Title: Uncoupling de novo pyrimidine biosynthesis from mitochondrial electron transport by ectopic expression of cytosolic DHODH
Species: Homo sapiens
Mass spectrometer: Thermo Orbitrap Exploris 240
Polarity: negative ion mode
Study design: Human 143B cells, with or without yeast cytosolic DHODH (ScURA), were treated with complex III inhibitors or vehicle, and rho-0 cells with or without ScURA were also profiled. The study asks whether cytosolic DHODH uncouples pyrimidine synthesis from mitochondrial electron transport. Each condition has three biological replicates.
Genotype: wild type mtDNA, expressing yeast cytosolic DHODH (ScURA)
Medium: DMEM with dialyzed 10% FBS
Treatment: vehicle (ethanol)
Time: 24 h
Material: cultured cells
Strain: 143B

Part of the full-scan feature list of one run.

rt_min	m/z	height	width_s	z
8.14	129.020	1.5e5	6	-
8.15	115.004	6.3e5	15	-
8.15	272.054	6.1e5	9	-
8.15	343.075	2.1e5	11	-
8.15	213.186	2.0e5	12	-
8.15	228.205	1.5e5	13	-
8.17	328.058	3.6e5	7	-
8.17	196.023	1.8e5	4	-
8.17	363.097	1.5e5	6	-
8.20	351.093	3.1e5	19	-
8.20	213.150	2.2e5	20	-
8.20	321.087	1.2e5	6	-
8.20	116.035	9.9e4	5	-
8.22	166.054	6.2e5	21	-
8.22	99.009	1.5e5	11	-
8.23	130.087	2.1e5	14	-
8.25	273.038	3.3e5	11	-
8.25	199.000	1.4e5	14	-
8.26	300.049	1.0e6	16	1
8.26	488.162	2.0e5	9	-
8.28	233.078	2.6e5	8	-
8.28	811.122	2.3e5	11	-
8.28	213.186	2.0e5	16	-
8.28	283.191	1.7e5	7	-
8.29	301.065	2.8e5	7	-
8.29	61.006	2.2e5	11	-
8.29	334.126	1.8e5	7	-
8.31	61.000	6.4e5	9	-
8.31	229.083	3.1e5	7	-
8.31	203.067	2.1e5	7	-
8.31	118.993	1.8e5	10	-
8.32	305.045	1.9e5	6	-
8.34	67.342	1.1e6	5	-
8.34	287.050	6.5e5	8	-
8.34	88.040	5.2e5	11	-
8.34	474.146	4.4e5	6	-
8.34	103.004	2.6e5	20	-
8.34	170.997	1.9e5	7	-
8.34	173.009	1.7e5	5	-
8.34	274.104	1.6e5	10	-
8.34	131.071	1.5e5	15	-
8.36	322.983	4.2e5	8	-
8.36	213.150	3.0e5	6	-
8.36	89.043	2.4e5	14	-
8.36	154.012	2.3e5	7	-
8.36	166.994	1.5e5	6	-
8.37	320.987	9.1e5	9	-
8.37	60.986	6.8e5	8	-
8.37	134.047	2.8e5	17	-
8.37	628.558	2.7e5	7	-
8.37	259.022	2.3e5	6	-
8.39	67.453	6.1e5	6	-
8.39	796.032	4.0e5	7	-
8.39	761.093	2.3e5	9	-
8.39	72.993	1.2e5	7	-
8.40	207.956	6.3e5	13	-
8.40	711.544	4.5e5	11	1
8.40	817.014	2.7e5	8	-
8.40	128.997	2.6e5	22	-
8.42	789.140	3.1e5	8	1
8.43	634.034	1.1e6	11	2
8.43	151.520	5.2e5	6	-
8.43	323.029	3.1e5	11	-
8.43	797.028	2.8e5	14	-
8.43	313.044	1.9e5	9	-
8.45	795.031	5.9e5	10	-
8.45	635.534	4.8e5	7	-
8.45	606.133	1.9e5	7	-
8.46	67.454	1.5e6	6	-
8.46	185.082	2.7e5	41	-
8.46	184.961	2.2e5	5	-
8.46	63.809	1.7e5	61	-
8.48	607.090	2.7e5	6	-
8.49	147.030	1.0e6	11	-
8.49	151.520	6.2e5	8	-
8.49	60.987	5.8e5	7	-
8.49	684.052	5.1e5	13	-
8.49	625.048	2.8e5	8	-
8.49	205.160	2.2e5	33	-
8.49	397.012	2.0e5	7	-
8.49	100.040	1.6e5	10	-
8.49	61.008	1.6e5	8	-
8.51	706.000	1.4e6	5	-
8.51	202.072	8.9e5	17	-
8.51	143.108	1.5e5	9	-
8.54	303.536	6.1e5	10	-
8.54	129.019	2.6e5	20	-
8.54	118.051	2.5e5	15	-
8.54	302.539	2.4e5	8	-
8.56	613.140	9.1e5	12	1
8.56	61.000	5.8e5	10	-
8.56	226.865	5.0e5	18	-
8.56	128.997	2.2e5	20	-
8.57	606.048	6.1e5	7	-
8.57	60.986	4.9e5	10	-
8.59	104.035	2.2e5	9	-
8.59	430.993	2.0e5	9	-
8.59	617.059	1.9e5	7	-
8.60	628.557	3.6e5	7	-
8.60	346.055	2.3e5	5	-
8.62	103.004	1.9e5	12	-
8.62	233.078	1.3e5	6	-
8.63	448.004	3.4e5	7	-
8.63	103.999	2.0e5	11	-
8.65	194.906	4.5e5	7	-
8.65	88.004	2.1e5	9	-
8.65	650.038	2.0e5	6	-
8.65	161.046	1.7e5	8	-
8.65	428.026	1.7e5	6	-
8.67	239.140	2.4e5	12	-
8.67	194.997	1.8e5	7	-
8.68	726.033	4.6e5	4	-
8.68	131.071	2.1e5	9	-
8.68	113.024	1.8e5	6	-
8.70	229.012	4.6e5	9	-
8.70	259.022	2.6e5	4	-
8.70	170.997	1.8e5	7	-
8.71	523.999	3.8e5	6	-
8.73	96.960	4.9e5	8	-
8.73	198.918	2.7e5	8	-
8.74	610.800	1.2e6	5	-
8.74	402.994	4.2e5	4	-
8.74	184.961	3.1e5	11	-
8.74	71.014	2.1e5	8	-
8.74	96.009	1.8e5	10	-
8.78	60.009	4.4e5	14	-
8.79	334.880	7.6e5	8	-
8.81	254.913	6.2e5	11	-
8.81	534.804	2.9e5	8	-
8.82	179.056	1.5e6	10	-
8.82	226.865	6.7e5	8	-
8.82	742.333	5.6e5	11	-
8.82	96.973	4.7e5	12	-
8.84	194.952	1.2e6	7	-
8.84	176.941	9.4e5	11	-
8.84	176.940	8.7e5	9	-
8.84	132.946	8.2e5	11	-
8.84	80.965	4.8e5	12	-
8.84	840.310	4.3e5	12	-
8.84	194.937	3.6e5	8	-
8.84	73.231	2.5e5	9	-
8.85	182.964	7.0e5	141	-
8.85	271.228	2.5e5	37	-
8.87	294.928	1.2e6	9	-
8.87	226.862	9.9e5	10	-
8.87	221.060	4.6e5	11	-
8.87	880.784	4.2e5	12	-
8.87	174.947	4.1e5	17	-
8.87	156.946	3.2e5	20	-
8.88	782.808	9.7e5	16	-
8.88	333.059	6.2e5	13	-
8.88	472.933	5.4e5	11	-
8.88	308.058	2.8e5	9	-
8.90	216.928	9.0e5	18	-
8.90	791.321	7.1e5	12	-
8.90	570.910	3.7e5	18	-
8.90	446.820	2.7e5	10	-
8.90	60.980	2.7e5	13	-
8.92	88.004	2.7e5	57	-
8.93	89.024	8.6e5	69	-
8.93	376.951	3.5e5	7	-
8.93	474.929	2.7e5	5	-
8.95	226.864	6.0e5	22	-
8.95	115.040	5.5e5	8	-
8.95	374.956	5.2e5	13	-
8.96	128.035	1.5e6	38	-
8.96	276.980	6.5e5	17	-
8.96	72.993	2.3e5	5	-
8.98	278.975	4.4e5	8	-
8.98	71.014	4.3e5	13	-
8.99	232.990	3.0e5	12	-
8.99	572.906	2.5e5	9	-
9.01	706.812	3.5e5	11	-
9.01	185.155	2.9e5	8	-
9.01	199.000	2.0e5	7	-
9.03	534.804	2.3e5	11	-
9.03	184.961	2.0e5	9	-
9.03	128.997	1.9e5	10	-
9.04	630.818	1.5e5	8	-
9.06	101.061	1.1e6	4	-
9.06	60.986	6.4e5	10	-
9.06	480.981	3.0e5	11	-
9.06	270.216	2.7e5	7	-
9.06	292.929	2.2e5	8	-
9.07	510.859	8.6e5	12	-
9.07	185.082	1.6e5	16	-
9.09	178.884	3.0e5	6	-
9.09	118.993	2.6e5	20	-
9.09	198.918	2.4e5	11	-
9.09	292.918	2.1e5	8	-
9.09	804.789	1.7e5	7	-
9.10	168.991	8.4e5	7	-
9.10	608.836	4.6e5	14	-
9.10	454.976	3.9e5	14	-
9.12	387.009	8.5e5	8	-
9.12	189.052	4.6e5	10	-
9.12	370.910	3.1e5	27	-
9.12	532.841	3.0e5	7	-
9.14	289.033	1.1e6	8	-
9.14	269.249	2.7e5	22	-
9.15	272.934	5.8e5	29	-
9.15	237.134	3.0e5	22	-
9.15	213.186	2.0e5	36	-
9.17	62.783	6.1e5	5	-
9.17	685.006	1.7e5	10	-
9.20	663.024	3.4e5	7	-
9.20	255.224	2.8e5	33	-
9.20	256.241	2.0e5	8	-
9.21	282.020	8.4e5	8	-
9.21	199.969	2.9e5	8	-
9.21	166.994	1.4e5	12	-
9.23	263.475	1.1e6	8	-
9.23	701.942	6.6e5	13	-
9.23	625.934	3.7e5	12	-
9.24	184.002	1.0e6	9	-
9.24	197.895	7.4e5	8	-
9.24	281.979	3.8e5	9	-
9.24	194.937	3.6e5	33	-
9.24	681.953	2.6e5	14	-
9.24	126.498	1.9e5	7	-
9.24	131.035	1.8e5	19	-
9.24	90.971	1.6e5	10	-
9.26	561.908	5.3e5	12	-
9.26	562.906	4.8e5	9	-
9.26	516.973	2.8e5	6	-
9.26	690.997	2.6e5	7	-
9.26	228.205	1.6e5	5	-
9.26	118.051	1.2e5	8	-
9.28	80.965	5.2e5	36	-
9.28	426.013	3.9e5	7	-
9.28	280.450	3.2e5	6	-
9.28	280.949	2.7e5	9	-
9.28	543.935	2.6e5	6	-
9.28	184.961	2.3e5	13	-
9.29	739.889	2.4e5	7	-
9.29	506.012	2.1e5	4	-
9.29	641.912	2.1e5	7	-
9.29	143.108	1.6e5	5	-
9.31	625.948	8.6e5	17	-
9.31	61.000	6.4e5	12	-
9.31	527.970	4.7e5	12	-
9.31	285.271	3.1e5	8	-
9.31	529.955	2.2e5	12	-
9.31	545.968	1.9e5	5	-
9.31	63.809	1.6e5	29	-
9.32	60.986	5.9e5	7	-
9.34	500.971	4.8e5	9	-
9.35	254.913	4.6e5	22	-
9.35	185.155	2.5e5	55	-
9.35	118.952	1.9e5	12	-
9.35	116.035	1.6e5	8	-
9.37	723.925	5.1e5	15	-
9.37	128.997	2.7e5	30	-
9.37	134.047	1.7e5	18	-
9.37	308.978	1.7e5	5	-
9.37	199.000	1.5e5	9	-
9.37	187.098	1.1e5	7	-
9.38	362.050	1.4e5	5	-
9.40	60.987	5.0e5	6	-
9.40	766.018	2.6e5	9	-
9.40	359.003	2.1e5	7	-
9.40	82.030	1.8e5	15	-
9.42	672.911	1.6e5	7	-
9.43	454.976	8.1e5	9	-
9.43	84.009	3.0e5	19	-
9.43	742.068	2.8e5	11	-
9.43	349.053	1.4e5	9	-
9.45	434.986	6.9e5	8	-
9.45	574.935	4.7e5	6	-
9.45	255.242	2.3e5	7	-
9.45	100.986	1.4e5	6	-
9.46	476.958	4.9e5	9	-
9.46	275.089	3.5e5	9	-
9.46	416.965	1.8e5	6	-
9.48	378.981	5.9e5	8	-
9.48	563.113	4.2e5	7	-
9.48	143.108	1.8e5	8	-
9.48	131.071	1.8e5	8	-
9.49	285.073	4.2e5	8	-
9.49	166.054	4.1e5	27	-
9.49	430.993	2.0e5	11	-
9.49	440.132	1.5e5	11	-
9.51	401.050	4.9e5	9	-
9.54	532.841	2.0e5	14	-
9.54	723.925	1.3e5	8	-
9.56	238.910	2.5e5	18	-
9.56	308.058	2.0e5	23	-
9.56	161.046	1.8e5	12	-
9.57	402.010	7.1e5	8	-
9.57	216.928	6.9e5	16	-
9.57	380.015	5.9e5	8	-
9.57	178.884	3.4e5	13	-
9.57	434.864	2.6e5	13	-
9.57	89.043	2.2e5	19	-
9.57	115.076	1.6e5	7	-
9.57	283.192	1.5e5	4	-
9.59	184.986	8.1e5	10	-
9.59	191.020	5.8e5	9	-
9.59	198.918	2.9e5	20	-
9.59	410.987	1.9e5	9	-
9.60	94.981	8.9e5	109	-
9.60	168.981	2.8e5	11	-
9.60	174.947	2.6e5	35	-
9.62	271.228	3.1e5	62	-
9.62	338.067	3.0e5	7	-
9.63	118.952	2.4e5	15	-
9.65	392.892	3.0e5	13	-
9.65	336.887	2.7e5	15	-
9.65	281.161	2.0e5	47	-
9.67	96.960	1.1e6	9	-
9.67	194.937	4.8e5	11	-
9.67	669.060	3.3e5	12	-
9.67	136.962	1.8e5	7	-
9.68	667.064	6.6e5	11	-
9.68	611.145	5.6e5	10	1
9.68	115.040	4.7e5	45	-
9.70	744.084	3.7e5	9	-
9.71	371.538	2.5e5	7	-
9.71	116.929	2.4e5	23	-
9.73	60.987	5.3e5	7	-
9.73	465.982	2.9e5	6	-
9.73	294.916	1.9e5	9	-
9.74	166.994	1.6e5	16	-
9.76	185.118	3.5e5	51	-
9.76	158.944	1.5e5	12	-
9.77	588.075	3.4e5	12	-
9.77	171.066	1.9e5	15	-
9.79	226.862	5.7e5	49	-
9.81	310.979	3.7e5	7	-
9.81	248.935	2.3e5	10	-
9.81	286.932	2.0e5	8	-
9.81	118.952	1.9e5	8	-
9.81	187.098	1.6e5	7	-
9.82	202.950	6.0e5	9	-
9.82	344.916	3.7e5	10	-
9.82	213.002	2.3e5	6	-
9.82	213.150	2.2e5	14	-
9.84	199.170	6.5e5	52	-
9.84	87.009	6.4e5	20	-
9.84	129.056	3.9e5	25	-
9.84	191.025	3.7e5	5	-
9.84	246.940	3.7e5	8	-
9.84	128.997	2.3e5	10	-
9.84	161.046	1.8e5	8	-
9.85	261.073	3.1e5	6	-
9.85	204.945	2.0e5	9	-
9.85	115.076	1.9e5	13	-
9.87	247.057	6.2e5	7	-
9.87	184.955	3.4e5	5	-
9.87	131.035	1.9e5	29	-
9.88	193.024	8.1e5	13	-
9.88	602.920	6.3e5	8	-
9.88	430.993	1.7e5	10	-
9.90	138.971	8.0e5	12	-
9.90	60.999	6.4e5	8	-
9.90	504.943	6.3e5	10	-
9.90	88.988	2.4e5	16	-
9.90	229.047	2.1e5	8	-
9.90	100.986	1.9e5	8	-
9.92	538.881	3.4e5	10	-
9.93	504.931	6.0e5	8	-
9.93	402.994	4.8e5	12	-
9.93	493.946	2.5e5	4	-
9.93	658.926	2.0e5	7	-
9.95	288.987	7.9e5	10	-
9.96	602.909	6.2e5	5	-
9.96	98.956	4.0e5	9	-
9.96	196.885	3.3e5	6	-
9.96	580.928	2.8e5	6	-
9.96	758.986	2.1e5	6	-
9.96	492.933	1.7e5	7	-
9.96	394.966	1.3e5	7	-
9.98	196.923	9.7e5	7	-
9.98	216.909	6.6e5	7	-
9.98	251.962	3.8e5	11	-
9.98	272.924	3.6e5	12	-
9.98	472.976	3.0e5	10	-
9.98	370.968	2.8e5	6	-
9.99	61.005	1.6e5	6	-
10.01	78.959	8.4e5	23	-
10.01	194.937	5.7e5	15	-
10.03	430.993	2.0e5	7	-
10.03	118.942	1.9e5	7	-
10.03	520.908	1.9e5	10	-
10.03	115.004	1.6e5	16	-
10.03	443.020	1.5e5	6	-
10.03	63.809	1.4e5	21	-
10.04	239.140	2.7e5	102	-
10.04	539.878	2.4e5	10	-
10.04	103.999	2.1e5	7	-
10.04	131.071	1.9e5	4	-
10.06	85.030	6.2e5	9	-
10.06	374.942	4.2e5	5	-
10.06	216.919	2.8e5	13	-
10.06	184.955	2.7e5	7	-
10.06	213.186	2.4e5	8	-
10.06	296.999	1.6e5	14	-
10.07	442.017	9.8e5	13	-
10.07	88.004	2.1e5	12	-
10.07	90.971	1.9e5	12	-
